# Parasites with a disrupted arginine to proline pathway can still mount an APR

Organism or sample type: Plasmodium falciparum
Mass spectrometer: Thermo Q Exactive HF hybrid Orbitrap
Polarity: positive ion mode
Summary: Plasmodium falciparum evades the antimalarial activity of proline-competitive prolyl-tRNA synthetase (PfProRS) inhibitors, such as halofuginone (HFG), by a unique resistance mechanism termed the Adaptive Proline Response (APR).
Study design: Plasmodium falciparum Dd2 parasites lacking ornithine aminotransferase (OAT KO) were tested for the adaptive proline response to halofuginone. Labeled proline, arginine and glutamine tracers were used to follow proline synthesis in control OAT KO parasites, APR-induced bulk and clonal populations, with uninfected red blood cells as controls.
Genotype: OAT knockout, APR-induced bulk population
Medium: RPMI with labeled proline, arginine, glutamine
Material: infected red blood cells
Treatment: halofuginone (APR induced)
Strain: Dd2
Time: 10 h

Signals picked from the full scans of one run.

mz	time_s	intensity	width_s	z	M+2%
676.453	430	1.3e6	4	1	-
146.165	430	9.2e5	3	-	-
195.088	430	4.6e5	5	-	-
74.096	430	2.7e6	1	-	-
187.225	430	9.0e5	3	-	-
216.085	431	7.3e5	3	-	-
158.027	431	1.3e6	3	-	-
74.096	431	3.0e6	1	-	-
196.170	431	2.3e6	1	-	-
100.076	431	2.2e6	2	1	-
198.185	431	3.2e6	1	-	-
74.096	432	3.7e6	2	-	-
216.085	432	8.1e5	2	-	-
231.116	432	4.9e5	35	-	-
158.027	432	1.2e6	2	-	-
141.000	432	4.5e5	7	-	-
198.185	433	3.1e6	1	1	-
187.225	433	9.0e5	1	-	-
664.454	433	5.4e5	6	1	-
158.027	434	1.0e6	3	-	-
101.071	434	4.6e5	7	-	-
198.185	435	3.2e6	2	-	-
196.170	435	2.4e6	4	-	-
100.076	435	2.1e6	3	-	-
146.165	435	1.2e6	4	-	-
318.167	435	6.3e5	22	-	-
195.088	435	4.5e5	2	-	-
652.445	435	4.1e5	5	-	-
195.088	435	4.4e5	1	-	-
651.442	436	2.0e6	5	-	-
666.433	436	8.8e5	4	1	-
198.185	436	3.1e6	1	-	-
196.170	436	2.3e6	1	-	-
132.102	436	1.5e6	1	-	-
146.165	436	1.2e6	2	-	-
158.027	436	1.1e6	2	-	-
216.085	436	6.8e5	4	-	-
196.170	437	2.5e6	3	-	-
672.421	437	6.2e5	7	-	-
130.159	437	5.2e5	22	1	-
731.605	437	2.3e6	4	1	10
132.102	437	2.3e6	1	1	-
705.589	437	1.4e6	3	1	11
729.590	437	1.1e6	5	1	-
187.225	437	9.3e5	4	-	-
102.128	437	7.5e5	12	-	-
144.982	437	4.1e5	28	-	-
158.027	438	1.1e6	2	-	-
216.085	438	7.4e5	2	-	-
198.185	438	3.2e6	2	-	-
146.165	438	1.0e6	3	1	-
132.102	439	2.9e6	2	-	-
86.096	439	1.2e6	4	1	-
100.076	439	2.3e6	6	-	-
195.088	439	4.2e5	4	-	-
717.589	439	4.0e5	5	-	-
124.087	440	8.1e5	5	-	-
199.189	440	4.4e5	12	1	-
132.102	440	2.4e6	1	-	-
184.073	440	1.0e6	2	-	-
187.225	440	8.1e5	3	-	-
78.173	440	7.1e5	2	-	-
260.124	440	6.2e5	2	1	-
132.102	441	1.7e6	1	-	-
158.027	441	1.1e6	3	-	-
141.000	441	4.1e5	2	-	-
196.170	442	2.5e6	1	-	-
636.422	442	1.5e6	4	1	8
78.173	442	1.1e6	3	-	-
184.073	442	1.7e6	3	1	1
78.174	442	6.4e5	3	-	-
78.285	442	4.4e5	3	-	-
658.405	442	4.2e5	4	1	8
74.096	442	3.7e6	3	-	-
701.558	442	2.5e6	3	1	-
86.096	442	1.0e6	2	-	-
102.128	442	7.5e5	1	-	-
226.951	442	6.5e5	11	-	-
146.165	442	9.2e5	3	-	-
216.085	442	6.8e5	6	-	-
726.057	442	4.8e5	3	1	-
689.558	443	9.3e5	3	-	-
187.225	443	8.3e5	6	-	-
102.128	443	6.9e5	1	-	-
158.027	443	9.9e5	2	-	-
90.977	444	3.0e6	1	-	-
102.128	444	6.9e5	4	-	-
86.096	444	6.2e5	2	-	-
227.954	444	9.0e5	1	-	-
247.144	444	6.3e5	4	1	-
74.096	445	3.4e6	3	-	-
228.955	445	5.5e5	1	-	-
104.107	445	7.9e5	4	-	-
793.542	445	1.3e6	4	1	11
269.125	445	1.2e6	1	1	-
723.540	445	8.9e5	5	1	-
236.164	445	8.9e5	2	1	-
711.539	445	9.3e5	2	1	-
228.955	446	3.7e6	2	-	-
697.524	446	1.4e6	3	1	-
226.940	447	7.2e5	4	-	-
226.944	447	2.8e6	4	-	-
500.905	447	1.3e6	7	-	-
362.912	447	6.4e5	4	-	-
85.648	447	4.7e5	6	-	-
226.931	447	6.5e5	2	-	-
107.728	447	5.0e5	7	-	-
226.959	447	2.0e6	3	-	-
703.364	447	1.0e6	5	-	-
226.942	447	1.0e6	4	-	-
226.961	447	8.1e5	6	-	-
295.942	448	1.5e6	7	-	-
737.358	448	1.4e6	6	-	-
772.853	448	7.0e5	5	-	-
70.540	448	6.9e5	6	-	-
107.727	448	6.5e5	7	-	-
669.371	448	6.0e5	3	2	-
78.094	448	5.9e5	6	-	-
70.541	448	4.3e5	6	-	-
90.731	448	4.2e5	7	-	-
668.869	448	2.5e6	6	1	-
236.071	448	3.1e6	3	-	-
737.858	449	6.9e5	5	-	-
567.891	449	2.9e6	7	1	-
364.930	449	1.6e6	7	-	-
132.003	449	7.9e5	8	-	-
432.917	449	2.0e6	7	-	-
704.866	449	8.4e5	6	-	-
90.730	449	6.4e5	7	-	-
296.942	449	5.6e5	7	-	-
499.904	449	3.5e6	7	-	-
635.878	449	2.3e6	6	1	-
216.923	449	1.2e6	2	-	-
420.884	449	5.3e5	1	-	-
218.919	449	4.6e5	3	-	-
91.980	450	1.5e6	8	-	-
771.351	450	1.3e6	6	2	-
226.931	451	8.5e5	1	-	-
92.981	451	6.1e5	8	-	-
215.093	451	1.1e6	4	-	-
158.027	452	8.1e5	4	-	-
102.128	453	7.7e5	4	-	-
198.185	453	2.3e6	3	-	-
74.096	454	2.9e6	3	-	-
100.076	455	1.9e6	3	-	-
196.170	455	1.8e6	4	-	-
102.128	455	8.5e5	1	-	-
126.137	455	6.5e5	1	-	-
118.086	456	4.0e5	2	-	-
126.137	456	2.1e6	1	-	-
80.131	456	9.2e5	1	-	-
216.922	456	9.5e5	3	-	-
118.123	456	7.3e5	9	-	-
72.081	456	5.1e5	4	-	-
80.948	456	4.0e5	2	-	-
198.185	457	2.6e6	3	-	-
100.076	457	2.3e6	1	-	-
196.170	457	1.9e6	3	-	-
158.027	457	1.1e6	4	-	-
162.050	457	4.7e5	4	-	-
164.930	457	1.0e6	1	-	-
118.086	458	7.0e5	4	-	-
238.087	458	5.3e5	4	-	-
118.065	458	4.4e5	12	-	-
127.140	458	4.1e5	3	-	-
198.185	458	2.7e6	2	-	-
100.076	459	2.1e6	3	-	-
80.131	459	3.0e6	3	-	-
306.074	459	2.5e6	4	-	-
284.888	459	2.1e6	1	-	-
186.912	459	1.7e6	1	-	-
226.946	459	5.4e5	2	-	-
730.810	459	5.4e5	2	1	-
504.867	459	1.2e6	5	-	-
594.836	459	9.3e5	3	1	-
124.938	459	8.9e5	1	-	-
662.823	459	6.4e5	2	-	-
390.873	459	1.8e6	5	1	-
526.849	459	1.1e6	3	1	5
198.185	460	2.7e6	1	-	-
436.879	460	2.3e6	5	1	3
368.891	460	1.9e6	8	1	3
458.861	460	1.2e6	5	1	-
578.820	460	7.8e5	7	-	-
80.131	460	2.0e6	3	-	-
222.149	460	1.4e6	3	1	-
646.807	460	4.8e5	5	-	-
186.912	460	1.7e6	3	-	-
510.833	460	1.3e6	8	1	-
616.357	461	4.8e5	3	1	-
141.000	461	4.9e5	10	1	-
420.863	461	4.1e5	7	-	-
199.189	461	4.2e5	10	-	-
194.115	462	1.3e6	7	-	-
502.824	462	1.0e6	5	-	-
494.817	462	8.1e5	6	-	-
448.811	462	5.7e5	6	-	-
110.096	462	4.9e5	3	-	-
652.773	462	4.3e5	6	-	-
374.857	462	3.6e6	7	-	-
